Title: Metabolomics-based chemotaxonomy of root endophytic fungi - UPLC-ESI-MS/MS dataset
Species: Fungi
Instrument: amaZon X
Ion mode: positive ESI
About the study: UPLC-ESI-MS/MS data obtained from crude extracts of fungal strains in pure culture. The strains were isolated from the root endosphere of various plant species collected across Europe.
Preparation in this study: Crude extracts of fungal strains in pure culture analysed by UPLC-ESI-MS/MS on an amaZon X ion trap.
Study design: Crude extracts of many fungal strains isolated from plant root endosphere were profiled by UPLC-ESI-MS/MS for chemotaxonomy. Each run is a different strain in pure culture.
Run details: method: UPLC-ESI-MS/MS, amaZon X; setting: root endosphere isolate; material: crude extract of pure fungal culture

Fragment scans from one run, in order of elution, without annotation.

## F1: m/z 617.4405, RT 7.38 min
(209.0259 29%)
(322.0145 96%)
(322.9609 27%)
(393.0429 37%)
(409.1106 14%)
(421.0734 100%)
(422.0882 16%)
(453.1342 21%)
(597.1119 10%)
(599.3022 20%)

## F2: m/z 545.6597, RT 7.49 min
(184.9998 22%)
(447.0323 16%)
(463.0685 17%)
(481.0894 17%)
(484.1242 10%)
(491.1003 11%)
(509.1096 46%)
(510.0829 16%)
(527.1315 100%)
(528.0911 29%)

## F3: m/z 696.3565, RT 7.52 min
(227.0323 2%)
(340.0579 8%)
(341.0649 4%)
(439.1094 55%)
(440.0826 11%)
(510.1852 46%)
(511.1868 5%)
(595.2419 100%)
(596.2225 10%)
(609.2914 12%)

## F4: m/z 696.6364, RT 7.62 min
(340.0388 11%)
(439.0569 37%)
(440.0599 12%)
(453.1145 12%)
(510.1575 37%)
(524.1813 8%)
(595.2598 64%)
(596.2249 16%)
(609.2748 100%)
(610.2679 20%)

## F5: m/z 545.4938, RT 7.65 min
(364.9994 8%)
(414.0688 4%)
(483.1760 6%)
(491.0716 3%)
(509.0683 19%)
(510.0821 7%)
(525.1125 5%)
(526.1761 5%)
(527.1259 100%)
(528.0931 33%)

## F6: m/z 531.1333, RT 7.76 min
(185.0164 5%)
(429.0862 3%)
(465.1121 6%)
(475.1201 4%)
(483.1592 4%)
(493.0870 20%)
(494.0910 11%)
(511.1128 100%)
(512.0792 36%)
(513.0983 17%)

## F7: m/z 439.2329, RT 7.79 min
(279.0644 9%)
(297.0857 13%)
(315.0851 18%)
(393.1439 13%)
(394.1642 5%)
(403.1306 25%)
(404.1122 7%)
(411.1509 18%)
(421.1171 100%)
(422.0737 28%)

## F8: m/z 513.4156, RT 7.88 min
(309.0849 19%)
(339.1230 20%)
(379.0865 27%)
(397.1088 21%)
(417.1343 38%)
(435.1282 60%)
(439.0866 22%)
(477.1830 37%)
(495.1925 100%)
(496.2025 27%)

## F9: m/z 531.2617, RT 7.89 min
(293.0325 17%)
(337.0859 17%)
(397.0875 16%)
(415.0867 26%)
(417.1499 21%)
(435.0880 27%)
(477.1666 28%)
(495.1600 40%)
(513.2322 100%)
(514.2293 16%)

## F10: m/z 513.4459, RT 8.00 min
(379.0741 28%)
(399.0828 20%)
(417.1168 31%)
(435.1460 36%)
(439.0981 20%)
(451.1066 22%)
(477.1856 24%)
(493.1120 18%)
(495.1697 100%)
(496.1602 25%)

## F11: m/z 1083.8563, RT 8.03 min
(553.1727 39%)
(555.0831 36%)
(571.1221 37%)
(669.2253 35%)
(673.1916 40%)
(733.2812 60%)
(853.1841 29%)
(1018.4948 100%)
(1019.6231 39%)
(1020.5872 34%)

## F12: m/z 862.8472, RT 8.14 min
(436.9478 98%)
(444.1059 100%)
(445.9315 27%)
(447.9882 25%)
(494.9281 23%)
(551.1324 24%)
(817.8153 32%)
(842.1933 27%)
(843.4161 41%)
(844.4571 34%)

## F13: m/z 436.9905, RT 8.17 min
(252.9627 12%)
(302.9222 100%)
(303.9259 17%)
(307.0433 12%)
(308.0040 14%)
(325.0968 11%)
(391.0357 12%)
(409.1891 12%)
(417.0525 24%)
(419.1428 30%)

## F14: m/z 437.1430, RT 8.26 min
(200.2407 21%)
(229.0103 20%)
(302.7051 25%)
(302.9877 100%)
(309.0034 36%)
(313.1324 19%)
(339.0153 29%)
(353.1627 37%)
(389.2092 19%)
(419.0809 59%)

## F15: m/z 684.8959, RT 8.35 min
(411.1723 91%)
(434.1348 38%)
(436.1020 68%)
(507.2041 92%)
(508.1494 51%)
(538.2210 49%)
(540.1682 49%)
(595.2129 100%)
(596.2911 58%)
(666.2141 38%)

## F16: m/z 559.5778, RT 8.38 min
(336.8895 31%)
(353.0307 23%)
(489.1005 100%)
(490.0972 59%)
(497.1915 27%)
(540.1213 26%)
(540.8772 34%)
(541.2636 60%)
(542.1708 47%)
(543.2226 22%)

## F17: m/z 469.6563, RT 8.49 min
(161.0623 16%)
(203.0281 42%)
(231.0443 100%)
(233.0226 38%)
(325.0498 80%)
(326.0472 20%)
(335.0775 20%)
(353.0657 70%)
(354.1067 16%)
(451.1182 48%)

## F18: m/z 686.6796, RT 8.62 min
(392.1458 36%)
(394.1493 22%)
(408.1181 64%)
(411.1526 100%)
(436.0725 35%)
(540.2473 45%)
(640.3137 40%)
(641.2812 28%)
(642.2832 20%)
(668.3270 54%)

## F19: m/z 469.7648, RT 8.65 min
(203.0199 39%)
(231.0101 78%)
(231.9942 21%)
(233.0242 100%)
(325.0843 69%)
(335.0951 18%)
(353.0487 73%)
(433.1290 34%)
(451.1005 64%)
(453.1294 34%)

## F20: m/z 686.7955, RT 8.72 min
(394.1246 94%)
(408.0527 97%)
(410.0979 83%)
(411.0896 94%)
(436.0346 99%)
(541.2430 61%)
(640.3221 91%)
(641.3274 87%)
(668.3278 100%)
(669.2310 66%)

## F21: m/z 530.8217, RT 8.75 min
(435.1320 13%)
(467.2679 10%)
(469.2541 9%)
(477.1577 9%)
(493.0824 7%)
(495.1985 28%)
(511.1576 84%)
(512.1837 26%)
(512.8103 8%)
(513.1879 100%)

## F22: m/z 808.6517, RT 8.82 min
(326.0338 25%)
(411.0331 74%)
(425.0240 27%)
(496.1083 46%)
(510.1094 100%)
(511.1162 24%)
(709.2744 46%)
(710.2922 23%)
(723.3298 57%)
(724.3329 18%)

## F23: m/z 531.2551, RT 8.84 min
(390.9404 8%)
(397.9916 8%)
(451.0770 9%)
(467.0865 8%)
(485.2093 11%)
(495.1282 8%)
(511.2001 100%)
(512.1559 20%)
(513.1740 87%)
(514.1036 10%)

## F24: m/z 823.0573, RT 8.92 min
(326.0405 19%)
(411.0580 48%)
(425.0351 44%)
(496.1696 22%)
(510.1528 100%)
(524.1979 69%)
(723.3801 67%)
(732.4303 32%)
(733.4354 17%)
(737.3655 33%)

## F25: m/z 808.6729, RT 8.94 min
(326.0069 34%)
(411.0562 88%)
(425.0521 53%)
(496.1728 36%)
(510.1386 100%)
(511.1158 22%)
(524.2195 35%)
(709.3052 61%)
(723.3692 62%)
(724.3379 14%)

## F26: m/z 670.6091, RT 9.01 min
(392.1274 46%)
(420.1144 97%)
(421.1536 30%)
(422.1578 60%)
(497.2643 46%)
(524.2449 100%)
(525.2357 35%)
(624.3439 81%)
(625.3245 45%)
(652.3194 30%)

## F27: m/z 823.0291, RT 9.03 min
(326.0654 25%)
(411.0841 54%)
(412.0385 14%)
(425.0929 38%)
(510.1816 100%)
(511.1657 20%)
(524.1810 57%)
(723.3559 58%)
(724.3381 18%)
(737.3660 25%)

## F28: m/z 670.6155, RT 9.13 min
(392.1333 58%)
(420.1166 100%)
(421.0977 33%)
(422.1154 47%)
(497.2654 54%)
(524.2306 80%)
(525.2480 41%)
(624.3395 95%)
(625.3271 50%)
(652.3145 35%)

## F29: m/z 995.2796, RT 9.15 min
(308.1261 15%)
(465.1493 61%)
(466.1094 15%)
(536.2617 70%)
(537.2270 23%)
(635.3594 100%)
(636.3243 31%)
(706.4158 14%)
(976.7136 23%)
(977.7018 13%)

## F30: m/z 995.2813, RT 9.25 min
(308.1363 11%)
(465.1674 53%)
(466.1004 10%)
(536.2732 73%)
(537.2357 23%)
(635.3868 100%)
(636.3156 33%)
(706.3967 20%)
(976.7130 22%)
(977.6830 15%)

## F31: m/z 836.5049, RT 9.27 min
(326.0879 40%)
(411.0558 30%)
(425.0659 72%)
(510.1697 50%)
(524.2121 100%)
(538.2550 16%)
(608.3064 36%)
(707.3905 26%)
(737.3828 71%)
(822.4248 18%)

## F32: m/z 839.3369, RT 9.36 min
(425.0847 53%)
(510.1958 35%)
(524.1971 100%)
(525.2184 31%)
(608.2837 45%)
(707.3911 69%)
(737.3895 71%)
(738.3784 28%)
(822.4298 53%)
(823.3909 20%)

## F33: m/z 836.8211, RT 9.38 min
(326.0602 27%)
(411.0538 17%)
(425.0683 71%)
(425.9838 6%)
(510.1708 22%)
(524.2101 100%)
(525.1827 10%)
(737.3683 62%)
(738.3653 9%)
(751.3686 7%)

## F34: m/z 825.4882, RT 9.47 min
(381.0950 8%)
(509.1747 12%)
(510.1831 17%)
(511.1694 9%)
(594.3013 48%)
(595.2538 12%)
(693.3746 100%)
(694.3281 28%)
(723.3292 14%)
(724.3458 10%)

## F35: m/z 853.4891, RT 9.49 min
(326.0456 16%)
(425.0777 56%)
(524.2154 100%)
(525.1990 38%)
(538.2094 33%)
(622.3489 52%)
(721.4328 98%)
(722.4229 17%)
(751.4282 63%)
(752.3641 31%)

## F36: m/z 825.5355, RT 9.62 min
(509.1608 10%)
(510.1185 12%)
(511.1699 17%)
(524.1891 16%)
(594.2906 44%)
(595.3179 11%)
(693.3739 100%)
(694.3541 25%)
(723.3266 11%)
(724.3484 14%)

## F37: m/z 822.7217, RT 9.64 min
(312.0047 14%)
(326.0408 21%)
(411.0600 51%)
(425.0710 47%)
(510.1656 100%)
(524.1996 58%)
(707.4119 81%)
(708.4005 55%)
(723.3488 84%)
(737.3838 30%)

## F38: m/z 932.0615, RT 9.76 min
(452.1517 6%)
(506.1217 12%)
(615.3076 10%)
(621.1870 8%)
(638.2434 22%)
(728.4340 9%)
(896.5233 10%)
(913.5575 100%)
(914.4905 73%)
(915.5078 17%)

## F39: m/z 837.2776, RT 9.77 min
(326.0643 16%)
(327.0138 3%)
(425.0835 60%)
(426.0410 9%)
(439.0720 3%)
(524.1886 100%)
(525.1947 20%)
(608.3116 3%)
(737.3686 57%)
(738.3937 17%)

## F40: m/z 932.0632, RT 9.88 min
(506.1060 11%)
(615.2760 11%)
(621.2208 9%)
(638.2439 23%)
(639.2958 7%)
(728.4526 9%)
(896.5618 10%)
(913.5967 100%)
(914.5176 75%)
(915.4167 13%)

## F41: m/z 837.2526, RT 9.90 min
(326.0606 18%)
(425.0767 52%)
(439.0953 11%)
(510.1596 13%)
(524.1965 100%)
(525.1676 22%)
(538.1756 9%)
(721.4614 12%)
(737.3785 63%)
(738.3446 18%)

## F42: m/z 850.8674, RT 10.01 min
(326.0376 19%)
(340.1111 6%)
(425.0509 59%)
(426.0107 8%)
(439.0653 17%)
(524.1909 100%)
(525.1588 14%)
(538.2090 22%)
(751.4005 61%)
(752.3737 13%)

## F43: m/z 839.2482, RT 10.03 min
(425.0943 17%)
(523.1832 14%)
(524.2164 35%)
(525.2017 13%)
(608.3086 56%)
(609.2687 12%)
(707.4034 100%)
(708.3575 20%)
(737.3611 20%)
(738.3966 10%)

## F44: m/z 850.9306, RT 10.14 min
(325.9965 8%)
(340.0140 25%)
(425.0706 32%)
(439.0944 68%)
(440.0650 10%)
(524.2338 49%)
(538.2213 100%)
(539.1778 19%)
(751.3713 70%)
(752.3970 26%)

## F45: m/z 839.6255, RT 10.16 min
(395.1004 15%)
(523.1835 12%)
(524.1472 6%)
(525.1668 8%)
(608.3046 48%)
(609.3145 14%)
(707.3840 100%)
(708.3503 29%)
(821.4996 5%)
(822.4653 6%)

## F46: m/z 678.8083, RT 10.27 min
(235.0035 4%)
(255.0139 3%)
(264.9945 4%)
(291.0743 20%)
(335.0605 7%)
(336.0304 3%)
(535.1130 5%)
(617.3688 4%)
(661.3377 100%)
(662.3088 16%)

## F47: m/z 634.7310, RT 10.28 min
(235.0760 3%)
(247.0883 3%)
(291.1047 15%)
(335.0195 12%)
(403.0310 3%)
(491.1413 9%)
(529.2371 4%)
(573.3020 4%)
(617.2981 100%)
(618.2715 19%)

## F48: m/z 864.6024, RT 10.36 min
(340.0541 27%)
(439.0989 65%)
(440.0960 7%)
(538.2062 100%)
(539.2062 6%)
(552.2758 6%)
(765.4078 56%)
(843.5165 9%)
(850.4697 49%)
(851.4720 21%)

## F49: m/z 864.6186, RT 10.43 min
(340.0740 30%)
(439.0849 77%)
(440.0599 6%)
(453.1169 11%)
(538.2428 100%)
(539.2571 6%)
(552.2479 13%)
(765.4284 56%)
(843.4557 6%)
(850.4641 15%)

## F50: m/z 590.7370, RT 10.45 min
(255.0478 3%)
(291.1230 15%)
(292.1506 5%)
(334.9541 4%)
(447.1089 10%)
(448.0110 4%)
(485.1773 5%)
(572.4418 6%)
(573.2535 100%)
(574.2400 24%)

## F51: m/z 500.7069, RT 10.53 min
(206.0843 2%)
(236.0274 8%)
(359.0673 5%)
(441.0611 2%)
(480.1996 3%)
(481.2338 3%)
(482.2306 100%)
(483.2170 37%)
(484.2607 2%)
(485.1072 10%)

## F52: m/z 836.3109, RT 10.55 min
(425.0424 7%)
(524.1490 9%)
(622.3115 18%)
(623.3337 5%)
(721.4086 100%)
(722.3614 37%)
(723.4011 7%)
(737.3989 5%)
(817.5156 13%)
(819.5021 30%)

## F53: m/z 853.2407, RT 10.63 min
(439.0714 34%)
(524.2510 20%)
(538.2003 66%)
(539.2272 25%)
(622.3061 47%)
(721.4070 100%)
(751.3917 45%)
(752.4047 18%)
(839.5119 56%)
(840.4691 23%)

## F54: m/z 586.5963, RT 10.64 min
(236.0652 2%)
(282.0275 2%)
(456.1942 44%)
(457.2188 15%)
(474.2411 100%)
(475.2356 18%)
(528.1285 2%)
(551.6530 1%)
(566.2015 1%)
(567.2227 2%)

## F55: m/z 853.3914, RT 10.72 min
(439.0991 20%)
(524.2261 23%)
(538.2289 38%)
(539.2262 17%)
(622.3199 45%)
(721.4135 100%)
(722.4058 26%)
(751.4287 35%)
(839.5065 54%)
(840.5095 24%)

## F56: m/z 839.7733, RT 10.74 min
(395.0716 9%)
(425.0977 8%)
(523.2103 8%)
(524.2120 13%)
(608.3265 40%)
(609.3071 17%)
(707.3956 100%)
(708.3443 24%)
(737.3826 8%)
(822.4459 8%)

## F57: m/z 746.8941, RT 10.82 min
(267.0363 5%)
(314.9905 12%)
(440.9933 4%)
(547.1912 19%)
(587.1716 8%)
(603.1844 4%)
(685.4030 9%)
(729.4218 100%)
(730.2609 16%)
(730.5037 13%)

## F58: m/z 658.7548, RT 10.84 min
(264.9786 5%)
(309.0106 5%)
(315.0905 6%)
(459.0715 20%)
(460.0529 4%)
(553.1936 5%)
(597.3469 5%)
(640.8688 4%)
(641.3563 100%)
(642.3629 17%)

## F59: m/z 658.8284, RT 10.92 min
(220.9917 7%)
(265.0087 6%)
(308.9723 3%)
(315.0751 7%)
(353.0004 5%)
(459.0415 21%)
(553.1851 4%)
(597.3171 6%)
(641.3597 100%)
(642.3635 17%)

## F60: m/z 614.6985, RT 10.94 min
(176.9831 4%)
(220.9701 7%)
(271.0873 4%)
(315.1499 5%)
(371.0587 3%)
(415.0705 27%)
(509.2632 4%)
(553.3245 4%)
(597.3240 100%)
(598.2603 17%)

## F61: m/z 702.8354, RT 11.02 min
(271.0910 9%)
(315.0746 13%)
(503.1343 31%)
(504.1454 7%)
(597.3358 6%)
(682.7255 30%)
(683.6853 12%)
(684.4445 6%)
(685.4187 100%)
(686.3668 19%)

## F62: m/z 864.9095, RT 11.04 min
(340.0462 28%)
(354.0494 20%)
(439.0918 63%)
(453.0990 53%)
(538.2308 100%)
(552.2488 86%)
(602.2649 9%)
(765.4024 88%)
(843.4889 16%)
(861.5681 14%)

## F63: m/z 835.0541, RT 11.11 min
(270.9195 7%)
(308.9933 8%)
(314.7725 6%)
(315.0743 10%)
(397.0273 6%)
(635.3021 15%)
(636.3488 5%)
(773.4539 7%)
(817.5074 100%)
(818.4849 44%)

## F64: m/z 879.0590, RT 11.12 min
(264.9082 11%)
(315.0921 12%)
(453.1235 18%)
(552.2363 32%)
(553.2653 18%)
(679.2536 26%)
(779.4598 17%)
(861.0199 11%)
(861.5211 100%)
(862.5101 37%)

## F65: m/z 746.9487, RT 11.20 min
(265.0007 4%)
(271.1481 5%)
(315.0913 13%)
(397.0550 4%)
(547.1996 22%)
(641.3811 4%)
(685.4105 5%)
(728.8138 7%)
(729.4783 100%)
(730.4414 18%)

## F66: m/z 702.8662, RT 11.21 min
(270.8233 5%)
(271.1265 5%)
(309.0212 6%)
(315.1191 11%)
(353.0370 6%)
(503.1711 22%)
(597.4254 5%)
(641.4099 10%)
(685.3770 100%)
(686.3522 23%)

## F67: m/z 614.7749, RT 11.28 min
(177.0569 5%)
(264.9781 4%)
(270.9939 4%)
(315.0853 7%)
(415.0769 24%)
(416.0920 4%)
(509.1518 6%)
(553.2704 4%)
(597.3250 100%)
(598.3136 19%)

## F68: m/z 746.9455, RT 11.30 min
(282.9336 4%)
(315.0828 15%)
(441.0242 9%)
(547.1558 15%)
(597.1752 4%)
(641.3149 6%)
(685.4376 8%)
(729.3773 100%)
(730.1697 10%)
(730.4514 14%)

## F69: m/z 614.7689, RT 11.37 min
(176.9787 4%)
(220.9767 5%)
(270.9225 6%)
(271.1580 3%)
(309.0303 4%)
(315.0621 7%)
(415.0184 21%)
(509.2682 4%)
(597.3237 100%)
(598.2946 21%)

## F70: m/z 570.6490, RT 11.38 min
(177.0666 2%)
(220.9910 3%)
(270.9182 4%)
(271.1620 3%)
(315.1267 3%)
(371.0483 22%)
(465.0949 3%)
(509.2423 2%)
(553.2852 100%)
(554.2691 24%)

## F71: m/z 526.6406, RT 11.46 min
(177.0249 2%)
(221.0239 2%)
(271.0485 3%)
(308.9173 2%)
(315.0429 4%)
(327.0523 14%)
(328.0167 3%)
(421.1571 2%)
(509.2578 100%)
(510.2047 25%)

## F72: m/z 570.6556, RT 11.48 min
(177.0038 3%)
(220.9716 4%)
(271.0352 5%)
(283.0276 3%)
(315.1563 5%)
(371.0383 27%)
(372.0720 3%)
(465.1989 3%)
(553.2797 100%)
(554.2429 25%)

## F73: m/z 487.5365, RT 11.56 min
(399.2093 62%)
(410.1157 49%)
(426.9904 70%)
(428.1476 88%)
(429.0063 50%)
(443.1887 100%)
(467.2583 87%)
(468.1749 44%)
(469.1543 75%)
(470.1558 58%)

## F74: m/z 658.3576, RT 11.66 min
(312.9511 10%)
(315.0620 8%)
(371.0750 8%)
(459.0294 20%)
(460.0662 10%)
(552.2571 6%)
(554.3064 9%)
(640.3785 8%)
(641.3320 100%)
(642.3093 33%)

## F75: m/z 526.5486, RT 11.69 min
(176.9988 4%)
(220.8954 5%)
(271.0242 2%)
(290.1781 2%)
(314.8413 2%)
(315.1588 5%)
(326.9882 20%)
(328.0231 6%)
(509.2267 100%)
(510.2559 20%)

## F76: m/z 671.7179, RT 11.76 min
(312.9438 6%)
(331.0425 6%)
(442.9547 85%)
(443.9479 13%)
(481.1630 5%)
(601.2246 4%)
(611.2703 100%)
(612.3038 38%)
(613.3161 5%)
(654.3739 9%)

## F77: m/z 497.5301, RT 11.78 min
(282.9956 33%)
(331.1119 50%)
(332.1064 15%)
(377.1139 6%)
(452.1974 6%)
(453.1935 33%)
(469.2278 7%)
(477.1588 6%)
(479.1914 100%)
(480.1920 35%)

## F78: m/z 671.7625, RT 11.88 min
(285.0311 15%)
(442.9391 46%)
(443.9151 8%)
(459.0832 21%)
(611.2422 66%)
(612.2747 16%)
(641.2347 9%)
(642.2536 10%)
(654.3170 100%)
(655.3260 93%)

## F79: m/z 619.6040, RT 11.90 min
(314.8998 2%)
(436.9937 5%)
(437.9190 2%)
(485.0807 10%)
(487.0630 3%)
(599.3456 3%)
(601.2167 100%)
(602.2079 43%)
(603.2268 13%)
(617.3152 2%)

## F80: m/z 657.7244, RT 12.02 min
(312.9798 70%)
(428.9564 77%)
(447.1429 48%)
(491.1420 100%)
(491.7078 78%)
(597.2402 81%)
(598.3639 52%)
(599.2549 59%)
(639.2939 60%)
(641.4095 37%)

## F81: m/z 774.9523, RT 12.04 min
(265.0406 8%)
(299.0675 6%)
(342.8018 6%)
(343.1451 9%)
(547.1722 23%)
(548.1817 7%)
(669.4368 7%)
(756.8975 6%)
(757.4655 100%)
(758.4768 35%)

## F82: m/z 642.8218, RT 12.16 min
(220.9870 4%)
(264.9820 4%)
(309.0090 4%)
(343.0525 5%)
(371.0081 3%)
(415.0751 34%)
(537.2625 6%)
(581.3030 5%)
(625.3521 100%)
(626.3141 20%)

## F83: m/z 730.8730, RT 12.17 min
(220.9763 5%)
(264.9719 6%)
(342.9543 9%)
(397.0262 6%)
(503.1451 19%)
(617.4066 6%)
(625.3130 7%)
(669.3390 7%)
(713.4646 100%)
(714.4522 29%)

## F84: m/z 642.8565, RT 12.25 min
(221.0216 4%)
(264.9154 3%)
(298.7238 3%)
(370.9902 4%)
(415.0711 24%)
(416.0620 3%)
(537.2780 7%)
(581.3458 5%)
(625.3535 100%)
(626.3790 18%)

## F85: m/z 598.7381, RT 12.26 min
(177.0282 3%)
(299.0537 4%)
(343.0987 5%)
(371.0487 26%)
(372.0869 4%)
(493.2494 4%)
(537.3232 3%)
(580.6462 5%)
(581.3344 100%)
(582.3354 16%)

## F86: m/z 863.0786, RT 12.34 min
(299.0862 16%)
(311.0167 5%)
(343.0640 12%)
(353.0405 5%)
(397.0755 5%)
(441.0749 5%)
(635.2907 15%)
(801.4588 5%)
(845.5191 100%)
(846.5154 49%)

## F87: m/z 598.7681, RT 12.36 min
(177.0127 5%)
(221.0494 3%)
(299.0333 5%)
(343.0793 4%)
(371.0621 24%)
(372.0650 5%)
(493.1729 3%)
(580.6112 5%)
(581.3336 100%)
(582.3140 19%)

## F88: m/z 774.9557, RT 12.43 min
(283.0450 5%)
(299.0702 12%)
(343.0888 10%)
(353.0503 6%)
(459.0918 6%)
(547.1733 27%)
(713.5244 8%)
(757.5012 100%)
(758.1064 5%)
(758.3778 26%)

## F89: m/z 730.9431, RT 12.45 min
(264.9908 6%)
(299.1089 7%)
(309.0436 5%)
(343.0679 14%)
(353.0353 7%)
(503.1337 21%)
(625.3491 9%)
(669.4451 7%)
(713.4527 100%)
(714.4166 24%)

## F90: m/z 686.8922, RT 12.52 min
(221.0082 5%)
(299.1304 4%)
(308.9936 4%)
(343.0741 10%)
(352.9797 6%)
(459.1040 28%)
(460.0825 6%)
(668.7641 5%)
(669.4194 100%)
(670.3644 11%)

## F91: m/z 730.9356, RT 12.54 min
(308.9844 6%)
(343.1162 13%)
(344.0284 5%)
(353.0014 5%)
(503.1024 21%)
(504.1118 6%)
(625.3687 10%)
(712.8055 7%)
(713.4241 100%)
(714.3716 21%)

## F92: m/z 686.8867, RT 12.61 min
(264.9482 4%)
(299.0568 5%)
(308.9800 5%)
(342.9875 12%)
(371.0493 5%)
(415.0077 5%)
(459.1095 31%)
(581.2890 6%)
(669.4203 100%)
(670.4128 27%)

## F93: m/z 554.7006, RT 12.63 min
(177.0621 2%)
(220.9864 2%)
(299.0792 2%)
(327.0862 19%)
(328.0786 3%)
(343.1387 5%)
(449.2303 2%)
(493.2536 2%)
(537.2793 100%)
(538.2218 28%)

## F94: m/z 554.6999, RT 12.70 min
(177.0291 2%)
(221.0919 1%)
(299.1138 3%)
(327.0470 18%)
(328.0746 2%)
(343.0528 4%)
(343.2364 1%)
(449.0877 1%)
(537.2497 100%)
(538.2629 28%)

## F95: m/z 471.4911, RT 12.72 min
(228.9288 19%)
(353.0486 30%)
(382.0840 20%)
(395.1475 23%)
(399.2402 22%)
(410.2407 32%)
(451.1304 25%)
(452.0033 100%)
(452.1887 49%)
(454.1466 18%)

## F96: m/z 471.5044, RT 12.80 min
(187.9122 48%)
(379.0251 82%)
(427.1521 36%)
(428.2121 41%)
(436.3400 49%)
(442.1472 41%)
(451.2092 37%)
(452.2778 100%)
(453.1838 40%)
(454.0752 60%)

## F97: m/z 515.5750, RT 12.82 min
(260.9913 14%)
(395.1745 15%)
(422.2981 38%)
(427.3342 12%)
(456.0540 15%)
(495.2673 24%)
(495.9329 19%)
(496.2531 100%)
(497.0557 16%)
(497.3673 24%)

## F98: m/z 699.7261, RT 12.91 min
(312.9239 6%)
(442.9489 65%)
(443.9312 17%)
(624.4479 4%)
(639.3287 100%)
(640.3176 37%)
(641.3021 9%)
(664.6509 15%)
(681.4603 5%)
(682.5851 88%)

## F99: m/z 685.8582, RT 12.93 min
(505.2057 16%)
(543.2933 17%)
(554.2643 22%)
(573.3331 69%)
(575.3098 34%)
(640.3827 16%)
(666.6128 30%)
(667.4399 30%)
(668.3632 22%)
(669.3965 100%)

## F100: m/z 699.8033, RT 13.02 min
(282.1964 4%)
(442.9805 6%)
(523.1515 3%)
(577.3062 3%)
(639.3420 12%)
(640.2399 4%)
(646.6364 5%)
(664.6389 16%)
(681.4086 4%)
(682.6345 100%)
